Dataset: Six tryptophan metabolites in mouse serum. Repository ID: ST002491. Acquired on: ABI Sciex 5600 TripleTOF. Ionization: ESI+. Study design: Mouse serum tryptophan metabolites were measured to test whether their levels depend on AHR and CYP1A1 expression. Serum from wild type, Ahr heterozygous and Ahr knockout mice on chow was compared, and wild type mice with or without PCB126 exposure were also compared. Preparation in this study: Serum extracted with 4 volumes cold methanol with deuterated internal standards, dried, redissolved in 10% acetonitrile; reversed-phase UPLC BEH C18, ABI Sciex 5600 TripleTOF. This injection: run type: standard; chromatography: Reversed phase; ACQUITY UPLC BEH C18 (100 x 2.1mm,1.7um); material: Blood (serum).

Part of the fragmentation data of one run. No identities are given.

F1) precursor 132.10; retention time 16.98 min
m/z (Th), Relative intensity
62.928, 999
63.928, 54
72.935, 87
90.901, 177
103.954, 174

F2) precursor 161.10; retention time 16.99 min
m/z (Th), Relative intensity
55.932, 309
91.052, 788
131.059, 236
133.067, 715
145.071, 747
146.082, 999

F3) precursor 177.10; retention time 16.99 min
m/z (Th), Relative intensity
59.931, 98
65.039, 93
91.057, 99
94.899, 455
98.959, 69
100.956, 115
119.087, 50
135.925, 420
149.023, 999
177.102, 31

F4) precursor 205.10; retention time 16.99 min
m/z (Th), Relative intensity
117.961, 367
121.100, 248
123.081, 999
149.021, 893

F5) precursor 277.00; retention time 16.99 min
m/z (Th), Relative intensity
121.025, 999

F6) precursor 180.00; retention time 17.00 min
m/z (Th), Relative intensity
73.030, 999

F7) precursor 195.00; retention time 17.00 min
m/z (Th), Relative intensity
51.023, 111
77.039, 395
89.058, 82
95.048, 665
120.055, 149
121.027, 804
139.042, 91
149.061, 359
166.980, 100
167.070, 999

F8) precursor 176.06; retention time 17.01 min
m/z (Th), Relative intensity
134.101, 320
134.926, 321
145.090, 999

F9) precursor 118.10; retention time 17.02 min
m/z (Th), Relative intensity
55.937, 74
58.066, 999
59.073, 259
59.930, 227
61.928, 223
71.929, 84
72.936, 105
72.944, 63
76.932, 130
89.940, 141

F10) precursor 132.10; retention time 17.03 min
m/z (Th), Relative intensity
61.929, 93
62.929, 999
90.905, 32
103.955, 137

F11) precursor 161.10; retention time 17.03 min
m/z (Th), Relative intensity
91.053, 827
128.057, 980
133.061, 999

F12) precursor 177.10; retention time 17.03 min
m/z (Th), Relative intensity
57.934, 144
65.037, 356
91.053, 120
94.899, 905
121.021, 208
121.032, 69
135.117, 73
135.924, 999
135.932, 147
149.023, 884
